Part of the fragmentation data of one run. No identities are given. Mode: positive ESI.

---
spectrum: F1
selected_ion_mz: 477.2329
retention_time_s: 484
msms:
- [98.0853, 4.8]
- [114.0581, 4.8]
- [119.0852, 5.2]
- [126.0523, 4.7]
- [152.1097, 8.9]
- [153.1437, 5.3]
- [155.0819, 8.8]
- [157.0918, 4.9]
- [171.0812, 5.5]
- [174.1260, 7.9]
- [187.1094, 7.4]
- [187.1415, 4.8]
- [191.1118, 5.2]
- [222.1581, 9.0]
- [261.1251, 5.2]
- [263.8927, 5.3]
- [266.1708, 9.2]
- [294.1717, 26.4]
- [295.1808, 8.9]
- [341.0513, 7.1]
- [386.1928, 14.7]
- [387.1823, 5.4]
- [408.1787, 5.0]
- [414.1963, 5.9]
- [430.1938, 10.2]
- [432.2052, 100.0]
- [432.2684, 6.4]
- [433.2110, 36.1]

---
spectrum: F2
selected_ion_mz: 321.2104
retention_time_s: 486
msms:
- [97.0761, 32.2]
- [110.0839, 13.9]
- [112.0757, 32.8]
- [113.0826, 12.8]
- [113.1108, 30.4]
- [127.1202, 12.1]
- [129.0961, 12.1]
- [140.1249, 12.7]
- [141.1023, 39.9]
- [151.1283, 19.1]
- [152.0697, 27.3]
- [152.1455, 42.8]
- [153.1554, 13.3]
- [161.0892, 13.3]
- [169.0963, 14.7]
- [174.0660, 15.6]
- [180.1314, 18.8]
- [195.9622, 11.7]
- [197.1638, 69.3]
- [206.1267, 14.4]
- [209.1059, 11.8]
- [212.0650, 11.5]
- [225.1590, 100.0]
- [226.1656, 24.2]
- [226.9945, 11.5]
- [238.0900, 11.6]
- [277.0781, 13.3]
- [305.1818, 13.1]

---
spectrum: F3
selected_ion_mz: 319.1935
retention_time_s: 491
msms:
- [120.9464, 7.0]
- [123.0920, 10.4]
- [136.1024, 5.8]
- [138.1171, 11.0]
- [139.0521, 6.9]
- [139.1111, 5.8]
- [150.1187, 6.0]
- [151.1213, 100.0]
- [153.0956, 5.9]
- [154.9642, 5.9]
- [177.1368, 7.4]
- [183.0318, 5.9]
- [184.9595, 5.7]
- [187.0885, 6.8]
- [191.0195, 5.7]
- [197.1712, 6.7]
- [202.9758, 7.7]
- [220.0910, 5.4]
- [231.9763, 6.0]
- [236.9671, 5.7]
- [243.0888, 5.7]
- [246.0230, 5.2]
- [252.9645, 6.8]
- [257.0043, 6.7]
- [277.1947, 6.4]
- [290.1077, 6.7]
- [294.9118, 6.2]
- [317.2053, 7.7]

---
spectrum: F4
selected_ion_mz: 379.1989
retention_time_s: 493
msms:
- [118.0868, 8.9]
- [120.0562, 9.6]
- [130.0713, 9.2]
- [140.0681, 9.3]
- [151.0779, 12.6]
- [158.0587, 8.5]
- [161.0149, 6.7]
- [172.1589, 8.3]
- [174.9589, 7.9]
- [178.0281, 7.1]
- [181.9707, 6.6]
- [182.0484, 7.5]
- [187.1177, 8.4]
- [196.1121, 7.5]
- [204.9562, 7.1]
- [207.9841, 6.8]
- [214.8881, 7.9]
- [220.1469, 6.7]
- [229.1541, 100.0]
- [230.1567, 25.1]
- [236.1738, 9.2]
- [241.0156, 11.4]
- [256.9992, 11.8]
- [270.9315, 8.4]
- [273.8512, 7.6]
- [276.8839, 7.9]
- [315.9031, 8.7]
- [336.2407, 7.4]

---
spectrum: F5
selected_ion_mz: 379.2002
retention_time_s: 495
msms:
- [95.0878, 3.3]
- [97.0740, 4.4]
- [110.0303, 4.4]
- [119.0885, 5.2]
- [121.0705, 6.5]
- [132.1023, 4.1]
- [133.0702, 3.9]
- [134.9380, 3.9]
- [151.0758, 22.2]
- [161.0498, 4.3]
- [165.0192, 4.3]
- [177.0144, 4.5]
- [183.1442, 3.9]
- [191.0407, 4.6]
- [197.1214, 5.8]
- [203.9822, 4.1]
- [214.8907, 3.3]
- [227.0708, 5.0]
- [229.1544, 100.0]
- [230.1613, 9.5]
- [231.0043, 4.1]
- [238.9989, 4.2]
- [248.0047, 4.8]
- [249.1213, 4.3]
- [250.0124, 4.7]
- [261.0201, 3.3]
- [277.1342, 3.3]
- [341.0458, 3.2]

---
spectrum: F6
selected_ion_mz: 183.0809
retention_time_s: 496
msms:
- [115.0547, 100.0]
- [116.0558, 7.3]
- [129.0704, 4.9]
- [141.0558, 5.2]
- [142.0664, 39.4]
- [143.0681, 9.0]
- [155.0757, 5.1]
- [156.0802, 11.7]
- [166.0641, 3.9]
- [167.0590, 3.9]
- [167.0718, 3.7]
- [168.0684, 48.2]
- [169.0719, 8.1]
- [181.0758, 4.7]

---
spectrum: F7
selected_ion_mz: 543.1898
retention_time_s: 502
msms:
- [140.8969, 6.6]
- [180.0771, 6.6]
- [213.0442, 7.4]
- [236.0997, 8.4]
- [242.1031, 7.9]
- [243.1061, 8.0]
- [257.0019, 8.7]
- [262.9393, 7.2]
- [280.2094, 8.5]
- [283.0681, 15.5]
- [283.1061, 100.0]
- [283.1606, 7.5]
- [298.1525, 7.4]
- [325.1486, 7.8]
- [332.1461, 6.6]
- [335.0925, 10.5]
- [337.2441, 7.5]
- [348.0686, 6.9]
- [348.1778, 9.3]
- [389.1859, 7.2]
- [392.0794, 6.5]
- [399.9067, 6.9]
- [473.6935, 7.1]
- [478.9262, 7.5]
- [505.0134, 6.8]
- [514.2531, 6.6]
- [540.2927, 9.0]
- [541.2891, 7.5]

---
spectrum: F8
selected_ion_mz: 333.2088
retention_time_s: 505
msms:
- [109.0801, 4.3]
- [113.0349, 6.0]
- [130.0497, 4.7]
- [132.0855, 5.5]
- [135.9448, 4.4]
- [136.0973, 16.0]
- [138.1167, 7.2]
- [143.0147, 4.9]
- [149.0636, 7.3]
- [151.0843, 4.8]
- [151.1242, 100.0]
- [152.1246, 22.4]
- [153.1269, 5.6]
- [185.9774, 4.3]
- [194.9949, 5.1]
- [197.1301, 4.3]
- [201.9275, 5.4]
- [203.0023, 4.4]
- [208.0975, 5.7]
- [213.9423, 5.1]
- [231.0076, 4.5]
- [262.8977, 4.2]
- [273.9877, 4.1]
- [292.8731, 4.5]
- [297.9010, 5.0]
- [302.0210, 4.3]
- [315.1632, 4.2]
- [317.1050, 6.8]

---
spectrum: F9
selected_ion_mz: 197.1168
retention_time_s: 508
msms:
- [97.0339, 2.8]
- [98.0604, 23.4]
- [100.0752, 7.2]
- [107.0839, 3.6]
- [109.0889, 3.1]
- [112.0294, 4.6]
- [114.0604, 2.9]
- [124.1124, 39.8]
- [125.1145, 5.1]
- [127.0861, 3.5]
- [133.0467, 3.1]
- [136.1099, 5.6]
- [137.0732, 3.7]
- [140.9985, 2.7]
- [141.1376, 8.5]
- [142.1434, 4.5]
- [144.0304, 2.4]
- [152.1064, 5.2]
- [153.0668, 15.3]
- [153.1412, 3.5]
- [154.0743, 100.0]
- [155.0789, 13.1]
- [158.0357, 3.1]
- [159.0020, 2.5]
- [169.1327, 23.9]
- [170.1376, 9.0]
- [180.1082, 3.0]
- [181.1026, 2.9]

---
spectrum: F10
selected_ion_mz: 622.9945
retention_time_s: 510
msms:
- [269.9369, 4.6]
- [287.9461, 5.1]
- [289.9453, 7.4]
- [291.9384, 4.2]
- [329.9567, 5.2]
- [331.9532, 13.6]
- [333.9494, 4.1]
- [349.9634, 4.2]
- [351.9589, 10.1]
- [353.9547, 4.9]
- [371.9695, 3.9]
- [373.9624, 5.9]
- [391.9739, 4.2]
- [393.9702, 21.8]
- [413.9750, 12.0]
- [415.9703, 13.1]
- [455.9853, 19.7]
- [457.9812, 5.8]
- [475.9924, 26.1]
- [477.9898, 41.5]
- [478.9920, 5.2]
- [540.0060, 100.0]
- [541.0073, 11.3]
- [558.0153, 37.6]
- [559.0168, 3.9]

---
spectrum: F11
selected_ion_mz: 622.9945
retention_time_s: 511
msms:
- [269.9365, 4.4]
- [274.9305, 4.6]
- [287.9456, 5.7]
- [289.9425, 8.0]
- [290.9299, 4.5]
- [291.9397, 4.8]
- [311.9476, 5.2]
- [331.9544, 10.9]
- [333.9483, 4.5]
- [349.9640, 5.9]
- [351.9587, 8.0]
- [353.9543, 9.1]
- [373.9594, 4.4]
- [393.9712, 23.1]
- [395.9652, 5.3]
- [413.9759, 13.9]
- [415.9748, 14.8]
- [455.9883, 25.8]
- [457.9795, 6.5]
- [475.9942, 22.9]
- [477.9888, 37.3]
- [478.9855, 6.0]
- [540.0059, 100.0]
- [541.0068, 13.6]
- [558.0166, 41.1]

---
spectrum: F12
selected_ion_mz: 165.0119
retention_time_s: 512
msms:
- [107.0581, 32.1]
- [120.0865, 35.1]
- [130.0639, 41.4]
- [133.0119, 25.8]
- [151.0248, 100.0]

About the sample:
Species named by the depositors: Colostethus panamansis
Mass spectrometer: maXis
Study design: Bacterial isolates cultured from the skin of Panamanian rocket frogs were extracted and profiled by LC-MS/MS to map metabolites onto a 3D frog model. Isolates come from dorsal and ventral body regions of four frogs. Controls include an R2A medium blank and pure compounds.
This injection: medium: R2A broth; extract: ethyl acetate; setting: ventral skin
Study: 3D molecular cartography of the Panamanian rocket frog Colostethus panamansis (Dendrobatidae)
